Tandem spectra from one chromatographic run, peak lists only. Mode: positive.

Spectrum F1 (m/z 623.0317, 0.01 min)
623.0316  999
540.0060  982
477.9891  391
558.0167  342
393.9703  226
475.9938  225
455.9878  196
413.9773  138
415.9730  126
541.0097  113

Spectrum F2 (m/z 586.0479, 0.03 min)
558.0184  999
393.9691  265
586.0527  191
559.0231  134
413.9795  126
475.9951  116
455.9837  99
248.9832  95
331.9479  60
186.9621  58

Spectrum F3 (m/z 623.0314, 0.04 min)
540.0057  999
623.0317  968
477.9897  383
558.0171  356
475.9939  235
393.9709  228
455.9881  197
413.9769  151
415.9725  141
541.0085  124

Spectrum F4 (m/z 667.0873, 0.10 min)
622.0266  999
623.0284  213
477.9857  112
152.0560  72
540.0146  65
415.9701  47
153.0415  45
558.0142  42
624.0439  40

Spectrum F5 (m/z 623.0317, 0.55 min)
623.0320  999
540.0059  989
477.9893  380
558.0168  328
393.9702  235
475.9943  223
455.9877  203
413.9761  147
415.9724  133
331.9541  122

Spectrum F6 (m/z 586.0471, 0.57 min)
558.0194  999
559.0196  288
475.9908  178
494.0013  107
267.9417  79
125.9922  64
336.9585  62
310.9354  60
351.9634  57
393.9652  56

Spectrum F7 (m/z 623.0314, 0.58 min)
623.0314  999
540.0060  972
477.9890  379
558.0165  303
475.9936  218
393.9707  218
455.9873  194
413.9765  131
415.9724  128
331.9542  123

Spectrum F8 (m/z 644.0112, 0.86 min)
191.0759  999
644.0074  395
219.0818  338
327.0548  145
359.1630  135
427.1528  91
226.9515  87
207.0499  78
259.0632  71
200.0427  56

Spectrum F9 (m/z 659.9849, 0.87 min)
191.0764  999
219.0822  385
359.1638  183
226.9522  178
327.0502  176
207.0521  128
427.1520  113
387.1704  90
242.9262  75
158.9653  66

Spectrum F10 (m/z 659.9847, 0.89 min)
191.0759  999
219.0821  585
226.9526  324
242.9242  210
327.0525  195
207.0493  183
192.0811  107
235.0568  101
359.1654  101
200.0401  100

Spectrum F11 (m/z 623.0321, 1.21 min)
623.0319  999
540.0058  956
477.9891  362
558.0161  320
475.9928  204
455.9876  203
393.9702  178
413.9764  136
415.9719  113
331.9544  103

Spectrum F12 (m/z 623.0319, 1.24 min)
623.0308  999
540.0049  990
477.9883  377
558.0158  344
455.9867  194
475.9933  190
393.9712  183
415.9727  138
541.0087  127
413.9759  121

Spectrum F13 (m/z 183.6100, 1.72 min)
110.0711  999
136.0755  207
123.0430  135
119.0480  90
111.0719  62
156.0741  59

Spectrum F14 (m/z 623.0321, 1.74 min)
623.0316  999
540.0056  957
477.9894  389
558.0164  323
475.9940  229
393.9709  204
455.9888  178
541.0079  127
415.9742  125
413.9768  117

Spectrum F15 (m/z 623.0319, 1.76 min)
623.0325  999
540.0060  991
477.9901  375
558.0162  335
393.9715  221
475.9956  195
455.9867  193
541.0090  141
415.9721  129
413.9765  118

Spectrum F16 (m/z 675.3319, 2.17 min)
675.3322  999
658.3071  117
546.2905  115
241.1286  104
269.1284  84
659.3090  58
286.1528  50
528.2723  42
259.0933  41
529.2678  40

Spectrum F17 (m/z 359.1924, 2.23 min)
189.0872  999
143.1171  182
190.0895  137
187.1428  98
129.1026  79
147.0784  75
130.0507  71
141.1011  70
130.0853  65
213.0878  57

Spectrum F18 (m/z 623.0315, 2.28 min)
623.0312  999
540.0059  928
477.9882  343
558.0167  338
475.9929  189
393.9709  187
455.9886  173
415.9732  147
413.9777  116
541.0075  111

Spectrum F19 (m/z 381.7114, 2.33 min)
136.0748  999
215.1380  494
129.1014  276
181.0969  266
240.1340  193
239.1483  137
297.1438  134
147.0433  123
239.1121  117
119.0486  98

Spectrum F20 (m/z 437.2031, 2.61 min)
203.1029  999
136.0744  490
207.1132  269
204.1049  74

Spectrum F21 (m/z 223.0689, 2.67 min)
120.0819  999
103.0554  235
158.0128  173
139.9996  98
176.0239  81
130.0475  69
118.0661  68
132.0811  64
121.0858  60
198.0803  57

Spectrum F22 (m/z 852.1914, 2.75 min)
231.1699  999
622.0304  314
232.1744  114
229.1554  72
623.0309  45

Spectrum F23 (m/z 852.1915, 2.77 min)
231.1701  999
622.0292  375
232.1732  115
229.1541  78
185.1645  76
623.0277  54

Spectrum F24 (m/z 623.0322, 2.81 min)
623.0318  999
540.0057  992
477.9893  364
558.0168  357
475.9929  248
393.9710  211
455.9866  199
415.9724  138
413.9764  130
541.0085  117

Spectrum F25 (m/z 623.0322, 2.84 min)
623.0317  999
540.0062  989
477.9893  371
558.0170  346
475.9936  206
393.9703  206
455.9869  204
413.9770  144
415.9723  137
541.0093  106

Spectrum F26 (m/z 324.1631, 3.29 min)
272.1354  999
273.1371  138
200.1499  137
231.1235  135
229.1532  118
110.0711  104
183.1483  99
271.1513  90
213.0872  86
255.1095  75

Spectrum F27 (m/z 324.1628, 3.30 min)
272.1353  999
273.1382  140
200.1510  113
213.0860  91
229.1525  74
255.1069  71
183.1494  71
231.1255  50
112.0850  50

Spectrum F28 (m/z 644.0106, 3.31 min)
583.3209  999
244.1338  189
644.0092  166
566.2941  140
470.2330  137
187.1083  103
310.1462  103
110.0690  90
229.1526  83
330.1132  83

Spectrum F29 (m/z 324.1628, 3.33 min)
272.1350  999
273.1369  144
229.1540  96
200.1503  91
213.0875  89
183.1494  85
271.1517  51
210.0893  51
255.1092  48

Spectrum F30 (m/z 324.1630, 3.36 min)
272.1351  999
273.1368  108
213.0857  95
200.1500  90
229.1550  82
183.1486  74
255.1096  69
271.1514  64
178.0883  56
210.0880  42

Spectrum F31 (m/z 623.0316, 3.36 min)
623.0320  999
540.0058  972
477.9890  378
558.0152  333
475.9933  200
455.9883  185
393.9710  180
413.9771  135
415.9727  129
541.0101  102

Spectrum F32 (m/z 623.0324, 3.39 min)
623.0312  999
540.0061  871
477.9894  345
558.0162  285
475.9932  211
393.9702  197
455.9876  157
541.0095  111
415.9720  111
413.9776  97

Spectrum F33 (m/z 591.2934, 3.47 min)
332.1450  999
223.1554  464
591.2922  336
235.0922  253
185.0910  245
251.1503  240
110.0711  163
333.1485  160
361.1985  139
424.7172  129

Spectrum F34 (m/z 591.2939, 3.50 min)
332.1447  999
223.1546  433
251.1501  300
235.0919  261
185.0915  247
591.2914  216
361.1976  158
110.0703  150
333.1488  148
424.7166  124

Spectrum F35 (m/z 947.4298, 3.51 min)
731.3214  999
947.4288  934
603.2958  542
713.3047  520
732.3199  285
244.1273  247
217.1181  244
695.2967  227
387.1873  221
630.2697  216

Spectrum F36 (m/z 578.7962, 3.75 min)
217.1180  999
330.1655  161
218.1217  114
578.7953  106
187.1074  93
312.1560  91
429.2264  81
576.2878  78
314.1697  76
226.1199  74

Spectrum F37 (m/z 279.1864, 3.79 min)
129.1013  999
116.0699  510
230.1494  453
256.1648  259
212.1386  146
210.1597  145
183.1488  90
197.1635  90
130.1053  78
270.1815  75

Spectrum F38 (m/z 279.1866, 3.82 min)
129.1013  999
116.0697  532
230.1500  498
256.1650  346
212.1393  178
183.1486  156
210.1599  153
197.1643  98
270.1810  84
228.1694  82

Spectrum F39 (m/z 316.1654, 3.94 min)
272.1347  999
273.1381  122
213.0870  116
200.1500  102
229.1542  86
255.1082  73
183.1224  68
227.1134  54

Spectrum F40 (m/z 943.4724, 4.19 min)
730.3611  999
397.2077  541
284.1235  520
731.3627  369
496.2751  313
943.4705  303
625.3181  250
610.3185  181
369.2124  175
709.3842  153

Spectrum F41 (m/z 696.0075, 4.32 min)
428.2139  999
331.1602  344
429.2159  239
323.1705  224
226.1179  140
690.3476  112
395.2301  106
493.2361  101
195.1127  100
120.0806  89

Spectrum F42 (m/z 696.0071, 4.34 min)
428.2136  999
331.1609  352
429.2163  184
323.1715  177
230.1126  146
226.1189  135
212.1391  114
395.2300  102
120.0806  98
195.1129  95

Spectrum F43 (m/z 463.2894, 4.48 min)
226.1183  999
339.2012  523
129.1013  264
198.1222  173
118.0851  164
231.1698  157
453.2820  157
228.1718  107
243.1362  101
227.1219  100

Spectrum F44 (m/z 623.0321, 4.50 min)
623.0312  999
540.0049  901
477.9893  326
558.0161  322
475.9937  190
393.9713  171
455.9869  164
413.9760  122
415.9723  112
541.0082  109

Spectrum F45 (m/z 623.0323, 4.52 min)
623.0298  999
540.0053  934
477.9890  358
558.0154  291
475.9931  196
393.9706  191
455.9872  171
415.9721  120
413.9765  118
541.0081  107

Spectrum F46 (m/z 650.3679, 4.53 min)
230.1134  999
244.1291  478
326.2053  160
226.1183  108
213.0868  101
231.1169  98
440.2487  94
229.1546  92
215.1391  89
245.1310  85

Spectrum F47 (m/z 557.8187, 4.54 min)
297.1544  999
315.1657  958
136.0747  844
217.1323  836
235.1435  754
337.2221  585
244.1638  471
400.2538  458
365.2166  441
287.1711  388

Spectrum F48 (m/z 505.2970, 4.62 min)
229.1543  999
230.1134  435
136.0748  282
226.1184  265
249.1590  141
468.2438  140
213.0867  134
339.2024  117
230.1579  113
325.1869  80

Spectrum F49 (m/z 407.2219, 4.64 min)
217.1167  999
183.1483  883
211.1439  411
136.0738  388
312.1898  288
159.0764  286
249.1598  278
187.0709  257
215.1389  218
294.1814  183

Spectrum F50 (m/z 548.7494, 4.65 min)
229.1541  999
215.1385  252
241.0821  215
369.1384  192
243.1089  138
230.1577  127
483.1851  121
258.1080  118
500.2101  105
272.1618  104

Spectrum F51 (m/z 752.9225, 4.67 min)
215.1386  999
751.3646  729
489.2342  512
653.3611  502
453.2453  317
340.1614  253
263.1382  246
638.3499  227
635.3517  202
654.3632  170

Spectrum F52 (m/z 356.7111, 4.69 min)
199.1803  999
245.1855  177
240.1466  173
227.1745  167
200.1834  128
229.1536  126
153.0999  53
181.0985  51
183.1260  49
167.0848  47

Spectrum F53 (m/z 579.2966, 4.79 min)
229.1540  999
212.1026  145
230.1578  114
534.2191  106
167.0803  82
309.1469  79
169.0967  74
183.1488  72
256.1278  63
230.1144  59

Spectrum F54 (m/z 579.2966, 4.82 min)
229.1545  999
534.2146  147
212.1057  137
183.1469  127
230.1568  119
230.1136  114
169.0944  97
185.1659  96
325.1866  93
287.1374  88

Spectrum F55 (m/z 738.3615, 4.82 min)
229.1544  999
213.1226  780
440.2487  338
212.1030  264
217.0800  206
183.1486  136
230.1579  107
441.2524  101
534.2181  96
214.1254  96

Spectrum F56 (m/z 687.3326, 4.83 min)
229.1538  999
440.2488  250
217.0811  198
212.1022  182
534.2188  137
230.1572  119
288.1179  82
441.2522  67
647.3026  63
167.0802  57

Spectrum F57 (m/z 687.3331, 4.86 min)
229.1540  999
440.2497  267
217.0813  187
212.1022  177
230.1570  127
534.2178  124
288.1183  99
647.3016  68
441.2520  65
309.1451  50

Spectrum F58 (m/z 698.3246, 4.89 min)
229.1539  999
217.0811  340
230.1125  242
440.2491  142
230.1582  137
244.1318  116
189.0864  104
288.1199  100
212.1027  98
245.1155  91

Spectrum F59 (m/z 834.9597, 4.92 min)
229.1541  999
292.1285  851
421.1721  603
834.9634  311
136.0739  282
230.1121  196
244.1277  172
181.0976  159
258.1051  155
730.3752  149

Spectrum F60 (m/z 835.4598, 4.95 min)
229.1536  999
292.1289  939
421.1738  840
136.0757  434
835.4615  390
244.1308  340
730.3768  337
181.0982  316
293.1332  286
230.1129  283

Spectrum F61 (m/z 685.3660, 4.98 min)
229.1536  999
685.3665  384
217.0814  161
212.1022  155
183.1479  151
169.1323  143
230.1147  139
230.1568  136
534.2164  100
244.1287  91

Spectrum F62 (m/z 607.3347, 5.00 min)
230.1131  999
337.2238  207
365.2166  185
213.1589  121
231.1149  119
213.0857  104
185.1641  102
136.0740  77
245.1268  74
183.1466  64

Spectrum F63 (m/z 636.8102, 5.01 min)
229.1547  999
314.1707  179
212.1025  157
230.1572  150
534.2198  145
440.2514  106
183.1491  66
394.1591  66
159.0753  54
230.1127  54

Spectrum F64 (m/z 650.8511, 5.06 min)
230.1132  999
201.1221  263
300.1904  215
337.2231  188
365.2164  185
231.1159  114
594.3223  112
173.1290  107
213.0861  96
609.3411  87

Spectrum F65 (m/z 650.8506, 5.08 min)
230.1133  999
201.1228  335
244.1280  219
337.2215  191
300.1921  178
365.2161  159
231.1172  134
594.3240  99
183.1480  94
173.1272  92

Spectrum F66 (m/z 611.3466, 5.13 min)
245.1126  999
296.1968  219
583.3215  179
197.1277  138
246.1159  135
455.2618  117
342.1797  95
395.2644  89
169.1324  87
584.3281  69

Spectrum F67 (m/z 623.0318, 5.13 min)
623.0338  999
540.0066  948
477.9896  348
558.0174  314
475.9934  215
393.9708  183
455.9873  163
413.9778  142
541.0112  106
415.9718  100

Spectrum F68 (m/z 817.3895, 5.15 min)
727.2177  999
629.2375  640
728.2210  402
259.0916  260
244.1280  228
229.1552  205
630.2374  200
482.1884  163
129.1012  161
581.3340  159

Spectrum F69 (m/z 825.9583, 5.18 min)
344.1808  999
725.4164  453
583.3215  324
707.4079  277
227.1025  245
345.1828  188
726.4213  188
230.1131  187
331.1608  168
626.3509  163

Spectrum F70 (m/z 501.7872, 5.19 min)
229.1544  999
185.1635  454
217.1334  406
383.2280  403
245.1274  319
213.1581  315
136.0745  276
286.1755  255
155.0804  197
261.1213  152

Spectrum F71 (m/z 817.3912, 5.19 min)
727.2183  999
629.2391  518
728.2181  327
229.1539  245
808.4786  167
230.1131  163
482.1875  158
213.1190  154
580.1649  150
630.2422  148

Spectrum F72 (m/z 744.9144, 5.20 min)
229.1539  999
437.2027  664
169.1331  459
409.2080  382
338.1343  303
550.2858  198
438.2062  161
230.1573  145
197.1280  128
686.3985  123

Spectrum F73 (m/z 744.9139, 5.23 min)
229.1545  999
437.2021  662
169.1328  440
409.2078  395
338.1344  355
550.2854  206
438.2047  163
230.1578  150
197.1277  126
686.3965  109

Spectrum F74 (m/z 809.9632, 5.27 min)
360.1910  999
361.1939  196
263.1385  153
200.1373  49
229.1530  49

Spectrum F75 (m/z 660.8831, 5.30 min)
344.1816  999
245.1127  921
227.1022  582
583.3224  419
455.2667  312
296.1976  304
197.1279  273
342.1780  239
584.3246  223
345.1844  215

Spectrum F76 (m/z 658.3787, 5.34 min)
245.1131  999
583.3248  338
455.2627  159
342.1827  128
584.3275  121
246.1177  107
227.1020  98
472.2939  85
427.2703  78
217.1317  75

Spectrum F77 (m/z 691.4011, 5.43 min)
583.3242  999
344.1810  975
227.1013  537
455.2624  368
584.3254  361
199.1078  349
342.1758  260
345.1843  231
211.1434  189
472.2913  178

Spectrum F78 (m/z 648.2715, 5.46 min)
329.1000  999
398.1185  904
416.1276  525
102.0558  430
173.1280  299
229.1559  225
199.0715  221
388.1385  221
200.0570  214
215.1381  211

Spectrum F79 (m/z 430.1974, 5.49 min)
197.1286  999
380.6611  453
225.1241  334
205.0800  268
430.1972  255
215.1379  198
187.0723  194
310.1624  172
170.0461  167
159.0764  142

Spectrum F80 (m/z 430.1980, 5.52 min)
197.1284  999
205.0830  445
225.1220  290
187.0696  222
380.6615  183
340.1485  154
170.0437  144
159.0768  124
215.1386  101
430.2015  100

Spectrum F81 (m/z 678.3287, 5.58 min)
229.1543  999
212.1019  298
199.0705  275
534.2186  268
230.1577  205
440.2488  190
244.1279  123
516.2113  122
647.3016  100
270.1077  80

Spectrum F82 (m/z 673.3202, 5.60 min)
244.1281  999
267.1339  284
147.0741  226
245.1309  168
227.1020  73
229.1535  68

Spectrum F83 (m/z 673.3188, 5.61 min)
244.1290  999
267.1328  250
147.0757  175
245.1337  94
227.1015  76

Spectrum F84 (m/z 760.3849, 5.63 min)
760.3843  999
344.1820  196
661.3215  165
603.3498  143
244.1319  130
229.1535  120
326.1768  86
245.1185  69
147.0712  60
371.1217  58

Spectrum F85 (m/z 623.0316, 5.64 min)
540.0051  999
623.0312  973
477.9892  398
558.0157  347
475.9921  228
393.9702  219
455.9862  160
413.9770  151
415.9721  147
541.0087  104

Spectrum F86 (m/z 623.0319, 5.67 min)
540.0056  999
623.0311  998
477.9897  384
558.0167  332
393.9699  227
475.9930  204
455.9866  191
413.9770  144
415.9714  128
331.9543  118

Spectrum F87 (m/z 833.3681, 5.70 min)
260.1229  999
411.1859  377
340.1508  287
383.1906  159
261.1246  109
136.0744  101
574.2502  69
185.0922  69
225.1243  68
245.1128  54

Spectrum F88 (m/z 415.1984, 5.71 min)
188.0696  999
146.0597  315
183.1135  236
197.1280  152
159.0917  128
170.0594  85
340.1445  77
189.0727  76
144.0793  69
132.0789  66

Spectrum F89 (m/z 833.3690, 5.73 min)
260.1237  999
411.1868  437
340.1491  285
383.1944  204
229.1545  140
261.1242  125
412.1889  114
574.2532  110
423.1843  107
185.0913  86

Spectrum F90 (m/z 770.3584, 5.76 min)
230.1133  999
329.0979  351
442.1809  321
231.1153  138
414.1908  102
329.1787  83
203.1006  82
229.1535  82
541.2463  71
213.0829  59

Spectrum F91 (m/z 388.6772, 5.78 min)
203.1025  999
197.1281  817
136.0754  598
340.1526  488
225.1235  465
341.1557  116
198.1314  90
383.1942  76
185.0921  75
204.1045  68

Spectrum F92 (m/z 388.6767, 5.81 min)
203.1021  999
197.1277  941
136.0753  723
340.1500  579
225.1227  499
185.0906  115
198.1315  85
204.1052  82
341.1526  72
383.1918  69

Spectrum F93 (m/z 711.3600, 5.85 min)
428.2126  999
709.3220  651
229.1538  519
331.1630  273
323.1712  225
429.2122  190
698.3837  189
278.1508  183
673.3364  166
440.2523  161

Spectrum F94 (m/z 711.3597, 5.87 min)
428.2124  999
229.1538  678
709.3155  354
331.1617  316
673.3458  247
429.2201  241
120.0779  217
212.1046  204
323.1724  199
226.1179  163

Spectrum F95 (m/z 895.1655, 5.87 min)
344.1824  999
583.3220  461
245.1128  340
453.2407  262
725.3824  235
638.3533  193
227.1049  158
345.1859  144
584.3224  139
230.1117  111

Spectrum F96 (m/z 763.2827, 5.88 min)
259.0741  999
503.1445  639
195.0768  525
245.0769  417
167.0815  356
356.1042  340
229.1552  304
388.1193  236
324.1213  235
243.1310  215

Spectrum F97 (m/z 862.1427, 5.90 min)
290.1341  999
411.1891  373
245.1131  342
574.2481  156
291.1357  149
583.3201  121
412.1906  95
546.2565  75
584.3195  63
340.1482  62

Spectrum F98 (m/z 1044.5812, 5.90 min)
245.1133  999
827.4301  228
583.3270  223
828.4325  136
246.1156  131
373.1714  124
374.1754  58
580.2751  58
341.1827  54
584.3175  52

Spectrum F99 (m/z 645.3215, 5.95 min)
645.3209  999
532.2330  145
229.1509  141
417.1698  122
533.2379  114
229.1199  112
342.1722  92
187.1064  76
225.0953  75
215.1304  74

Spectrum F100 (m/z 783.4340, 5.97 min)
344.1817  999
345.1859  259
583.3231  190
244.1283  174
215.1403  139
342.1805  136
638.3467  131
584.3300  130
229.1132  127
245.1172  121

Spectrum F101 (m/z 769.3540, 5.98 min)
769.3559  999
244.1291  414
229.1537  365
626.2868  119
672.2966  111
183.1480  83
440.2594  80
383.1961  69
212.0986  63
245.1266  62

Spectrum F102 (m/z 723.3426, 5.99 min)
229.1536  999
440.2514  250
212.1029  229
289.1022  192
360.1433  156
534.2183  138
230.1575  98
441.2521  76
343.1949  67
673.2798  61

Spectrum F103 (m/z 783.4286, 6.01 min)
344.1820  999
588.3087  259
296.1602  174
227.1024  170
245.1165  131
229.1521  127
345.1865  125
217.1288  97
583.3196  86
199.1062  82

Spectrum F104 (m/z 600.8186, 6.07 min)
229.1544  999
383.2284  837
245.1292  312
411.2235  286
286.1752  270
384.2334  221
211.1436  212
136.0751  200
217.1332  190
261.1277  184

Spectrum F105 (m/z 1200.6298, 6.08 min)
383.2290  999
627.3488  537
628.3505  268
574.2881  193
384.2334  186
411.2234  179
229.1547  163
790.4055  130
575.2911  101
399.2037  93

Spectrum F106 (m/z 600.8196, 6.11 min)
229.1539  999
383.2280  720
245.1311  542
411.2179  281
211.1413  265
384.2351  264
275.1151  244
286.1746  190
217.1321  186
136.0751  178

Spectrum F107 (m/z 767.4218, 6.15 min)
344.1815  999
508.2761  868
409.2081  722
583.3245  598
244.1305  316
607.3427  260
509.2767  236
227.1044  213
584.3298  207
381.2119  195

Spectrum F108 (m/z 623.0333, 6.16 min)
540.0059  999
623.0317  905
477.9889  372
558.0156  350
475.9941  262
455.9875  208
393.9716  205
415.9716  149
331.9535  138
413.9767  128

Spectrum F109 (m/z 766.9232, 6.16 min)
344.1807  999
508.2779  873
409.2079  798
583.3213  545
607.3480  336
227.1044  313
229.1548  260
509.2753  232
480.2826  229
381.2115  221

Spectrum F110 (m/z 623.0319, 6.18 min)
540.0062  999
623.0316  969
477.9893  375
558.0165  361
393.9723  231
475.9930  229
455.9872  222
415.9732  133
331.9542  125
541.0092  125

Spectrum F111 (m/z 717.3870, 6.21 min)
245.1132  999
583.3201  495
508.2786  412
409.2090  406
169.1341  207
310.1405  205
229.1544  204
455.2664  153
381.2120  152
509.2828  144

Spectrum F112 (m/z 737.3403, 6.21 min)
229.1539  999
344.1811  306
245.1150  237
583.3275  203
440.2434  192
244.1290  169
226.1549  134
343.1943  106
534.2157  98
622.0259  97

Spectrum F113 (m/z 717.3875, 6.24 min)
245.1135  999
409.2098  539
508.2787  451
583.3264  416
342.1792  195
381.2162  191
509.2774  190
246.1162  173
410.2095  162
584.3162  146

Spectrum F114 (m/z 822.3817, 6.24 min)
229.1549  999
440.2538  457
213.0873  260
284.1260  254
487.1858  224
212.1021  180
441.2508  138
230.1538  124
437.2045  120
534.2217  109

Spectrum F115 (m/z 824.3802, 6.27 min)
229.1543  999
440.2471  517
491.1780  409
562.2168  284
212.1006  235
534.2213  195
647.2987  191
230.1162  138
230.1572  115
244.1275  114

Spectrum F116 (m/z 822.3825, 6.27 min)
229.1541  999
440.2481  735
491.1730  670
534.2181  319
473.1618  311
212.1018  295
562.2143  273
213.0874  267
288.1194  242
647.3044  228

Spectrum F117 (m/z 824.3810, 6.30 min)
229.1558  999
440.2491  508
491.1767  376
562.2126  309
376.1496  223
212.1018  218
534.2227  212
473.1653  181
288.1156  150
563.2108  142

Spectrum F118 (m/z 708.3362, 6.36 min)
229.1526  999
241.0802  285
440.2470  229
212.0998  220
259.0965  213
534.2200  212
330.1313  196
244.1278  166
647.3049  132
230.1129  129

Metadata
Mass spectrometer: maXis
Run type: medium control
Time: day 7
Extract: methanol-water (4:1)
Medium: BHI broth, anaerobic
Dataset: C.acnes and S.aureus BHI coculture
Keywords: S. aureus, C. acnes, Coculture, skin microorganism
